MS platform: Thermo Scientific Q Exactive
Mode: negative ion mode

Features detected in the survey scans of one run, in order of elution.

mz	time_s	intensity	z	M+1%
118.041	937	1.2e5	-	-
146.908	937	1.0e5	-	-
344.958	937	6.2e4	-	-
96.009	937	4.2e4	-	-
278.000	937	2.1e5	-	-
235.953	937	2.0e5	-	-
232.979	937	1.0e5	-	-
355.977	937	9.8e4	-	-
283.028	937	8.9e4	-	-
200.023	937	5.0e4	-	-
128.045	937	4.9e4	-	-
320.047	937	4.1e4	-	-
172.957	938	4.4e5	-	-
224.165	938	4.1e5	1	17
115.040	938	2.8e5	-	-
434.948	938	2.0e5	-	-
149.055	938	1.2e5	-	-
313.931	938	1.0e5	-	-
389.291	938	7.1e4	-	-
232.924	938	6.9e4	-	-
147.962	938	6.4e4	-	-
162.939	938	5.9e4	-	-
117.075	938	4.9e4	-	-
340.989	938	4.5e4	-	-
242.995	938	4.3e4	-	-
173.957	938	4.2e4	-	-
176.983	939	4.5e5	-	-
223.127	939	4.1e5	-	-
132.923	939	9.6e4	-	-
283.264	939	9.1e4	-	-
146.024	939	6.9e4	-	-
262.955	939	6.8e4	-	-
263.149	939	5.6e4	-	-
101.981	939	3.7e5	-	-
148.970	939	1.2e5	-	-
99.038	939	1.1e5	-	-
474.940	939	5.4e4	-	-
352.006	939	4.6e4	-	-
103.956	939	4.2e4	-	-
115.040	940	2.8e5	-	-
137.024	940	6.5e4	-	-
126.950	940	5.7e4	-	-
270.942	940	1.9e5	-	-
96.976	940	1.2e5	-	-
115.920	940	1.1e5	-	-
293.999	940	6.6e4	-	-
224.015	940	4.5e4	-	-
236.953	941	2.7e5	-	-
85.999	941	1.8e5	-	-
104.035	941	1.3e5	-	-
160.935	941	1.2e5	-	-
129.092	941	9.9e4	-	-
131.090	941	7.7e4	-	-
180.932	941	6.9e4	-	-
195.905	941	5.6e4	-	-
159.939	941	9.2e4	-	-
135.971	941	7.2e4	-	-
392.938	941	5.6e4	-	-
118.927	941	5.5e4	-	-
117.928	942	2.4e5	-	-
223.124	942	1.6e5	-	-
99.926	942	1.3e5	-	-
114.934	942	1.0e5	-	-
162.960	942	9.7e4	-	-
156.998	942	7.4e4	-	-
305.190	942	6.2e4	-	-
113.024	943	6.4e4	-	-
140.999	944	1.7e5	-	-
256.995	944	4.9e4	-	-
103.022	944	4.2e4	-	-
115.040	944	2.9e5	-	-
255.233	944	2.1e5	-	-
219.175	944	4.3e4	-	-
127.897	945	1.1e5	-	-
142.074	945	9.2e4	-	-
136.052	945	4.2e4	-	-
222.915	945	1.1e5	-	-
158.989	945	8.7e4	-	-
188.939	945	6.6e4	-	-
126.860	945	4.2e4	-	-
125.900	946	3.0e5	-	-
227.201	946	5.2e4	-	-
121.014	946	4.1e4	-	-
458.909	946	4.0e4	-	-
125.899	947	2.3e5	-	-
100.985	947	1.4e5	-	-
104.035	947	1.0e5	-	-
186.103	947	9.5e4	-	-
98.975	948	7.4e4	-	-
127.996	948	1.9e5	-	-
188.905	950	6.6e4	-	-
147.022	950	4.8e4	-	-
104.035	951	1.1e5	-	-
116.934	952	4.5e5	-	-
144.975	952	8.9e4	-	-
134.973	952	4.7e4	-	-
130.060	953	4.3e4	-	-
155.065	955	6.6e4	-	-
143.991	955	3.0e5	-	-
147.022	955	5.6e4	-	-
334.896	956	4.2e4	-	-
376.906	957	5.9e4	-	-
310.935	957	9.7e4	-	-
228.931	957	8.1e4	-	-
77.015	957	4.6e4	-	-
104.035	958	9.5e4	-	-
145.970	958	8.2e4	-	-
211.882	959	5.7e4	-	-
113.024	959	4.8e4	-	-
365.051	959	9.1e4	-	-
294.903	960	5.7e4	-	-
131.035	963	6.8e4	-	-
147.022	965	6.0e4	-	-
134.895	967	4.3e5	-	-
146.908	967	6.1e4	-	-
155.065	967	5.2e4	-	-
140.998	968	4.8e4	-	-
270.003	968	2.9e5	-	-
141.036	968	5.3e4	-	-
155.065	970	5.2e4	-	-
141.029	970	5.1e4	-	-
135.895	971	5.5e4	-	-
272.883	972	6.7e4	-	-
215.837	973	1.5e5	-	-
104.035	973	8.4e4	-	-
136.892	974	1.4e5	-	-
147.022	974	5.9e4	-	-
217.836	975	7.3e4	-	-
155.065	975	6.1e4	-	-
98.972	978	1.5e5	-	-
96.960	978	7.6e4	-	-
104.035	979	8.0e4	-	-
162.893	979	4.3e4	-	-
271.998	981	1.1e5	-	-
104.035	984	8.2e4	-	-
141.070	985	2.9e5	-	-
140.964	985	7.9e4	-	-
155.065	985	7.3e4	-	-
239.040	986	1.6e5	-	-
141.070	990	2.3e5	-	-
141.070	992	2.2e5	-	-
141.070	994	2.1e5	-	-
140.964	994	7.4e4	-	-
141.071	996	5.6e4	-	-
155.065	998	6.2e4	-	-
77.015	998	5.3e4	-	-
146.908	999	5.3e4	-	-
141.070	1001	1.8e5	-	-
147.022	1002	5.2e4	-	-
155.065	1005	6.4e4	-	-
140.963	1006	1.9e5	-	-
104.035	1008	6.7e4	-	-
282.958	1010	4.2e4	-	-
146.909	1012	5.4e4	-	-
141.070	1014	1.5e5	-	-
147.023	1015	5.8e4	-	-
146.909	1018	5.6e4	-	-
141.070	1019	1.4e5	-	-
104.035	1019	5.1e4	-	-
147.023	1020	5.7e4	-	-
211.882	1020	5.2e4	-	-
260.975	1021	4.1e4	-	-
104.035	1023	5.2e4	-	-
140.964	1024	1.4e5	-	-
155.065	1024	5.7e4	-	-
147.023	1026	5.5e4	-	-
141.070	1026	1.3e5	-	-
140.963	1028	1.3e5	-	-
155.063	1031	4.1e4	-	-
147.022	1032	5.5e4	-	-
104.035	1032	4.1e4	-	-
313.931	1036	2.4e5	-	-
147.023	1038	4.1e4	-	-
154.940	1040	4.4e4	-	-
155.065	1043	5.6e4	-	-
154.940	1045	4.0e4	-	-
140.964	1046	1.1e5	-	-
104.035	1046	4.3e4	-	-
76.970	1049	1.8e5	-	-
173.177	1049	8.7e4	-	-
147.023	1049	4.3e4	-	-
145.154	1049	1.1e5	-	-
145.042	1050	1.1e5	-	-
187.128	1051	9.1e4	-	-
195.086	1051	8.0e4	-	-
173.032	1052	8.7e4	-	-
178.059	1053	4.1e4	-	-
255.107	1053	2.7e5	-	-
155.065	1053	8.0e4	-	-
156.078	1054	2.3e5	-	-
141.070	1054	1.1e5	-	-
173.176	1054	9.4e4	-	-
145.153	1054	1.6e5	-	-
196.994	1055	2.2e5	-	-
217.057	1056	1.1e5	-	-
258.082	1056	9.5e4	-	-
227.101	1056	3.0e5	1	9
132.086	1056	1.3e5	-	-
147.102	1056	6.3e4	-	-
369.198	1056	5.2e4	-	-
347.216	1056	4.8e4	-	-
104.035	1056	4.4e4	-	-
140.963	1057	1.0e5	-	-
131.035	1057	5.7e4	-	-
154.940	1057	4.6e4	-	-
145.042	1058	2.0e5	-	-
236.100	1058	6.3e4	-	-
398.123	1058	4.8e4	-	-
185.090	1059	4.5e4	-	-
230.075	1060	1.3e5	-	-
174.101	1060	1.2e5	1	8
141.070	1060	9.8e4	-	-
241.086	1060	9.5e4	-	-
341.192	1060	7.2e4	-	-
319.063	1060	6.3e4	-	-
248.072	1060	4.9e4	-	-
104.035	1060	4.7e4	-	-
293.063	1061	6.6e4	-	-
147.022	1061	4.2e4	-	-
146.095	1062	1.2e5	-	-
145.043	1064	1.9e5	1	8
140.964	1064	9.0e4	-	-
173.032	1064	8.5e4	-	-
131.035	1064	6.7e4	-	-
154.940	1064	4.5e4	-	-
145.154	1066	1.9e5	1	7
141.070	1066	9.3e4	-	-
173.177	1066	8.3e4	-	-
155.063	1066	4.3e4	-	-
145.042	1068	1.7e5	-	-
320.047	1068	1.5e5	-	-
140.963	1068	9.1e4	-	-
145.043	1073	9.8e4	-	-
145.154	1074	1.3e5	-	-
155.062	1074	4.2e4	-	-
271.081	1074	5.4e4	-	-
173.031	1078	6.8e4	-	-
154.940	1078	4.3e4	-	-
265.057	1080	8.1e4	-	-
141.070	1080	8.0e4	-	-
145.043	1081	1.0e5	-	-
145.154	1084	8.8e4	-	-
141.071	1084	7.4e4	-	-
97.000	1091	5.5e4	-	-
187.128	1093	5.6e4	-	-
145.042	1093	6.5e4	-	-
140.964	1096	6.6e4	-	-
141.070	1096	6.8e4	-	-
145.154	1096	6.3e4	-	-
355.978	1102	7.0e4	-	-
96.939	1102	6.7e4	-	-
145.042	1102	5.5e4	-	-
279.000	1102	5.4e4	-	-
97.000	1104	7.1e4	-	-
145.154	1106	4.6e4	-	-
145.043	1107	4.3e4	-	-
141.070	1108	6.1e4	-	-
145.042	1110	4.6e4	-	-
96.939	1113	7.8e4	-	-
140.964	1113	5.9e4	-	-
315.927	1114	4.3e4	-	-
214.131	1115	5.1e4	-	-
97.000	1118	8.6e4	-	-
155.064	1118	4.0e4	-	-
141.071	1122	4.4e4	-	-
96.939	1123	8.5e4	-	-
140.963	1123	5.0e4	-	-
97.000	1125	7.9e4	-	-
141.071	1126	4.7e4	-	-
96.939	1127	8.6e4	-	-
140.964	1127	5.5e4	-	-
154.940	1127	4.1e4	-	-
96.960	1129	4.7e4	-	-
97.000	1133	8.0e4	-	-
96.939	1134	9.0e4	-	-
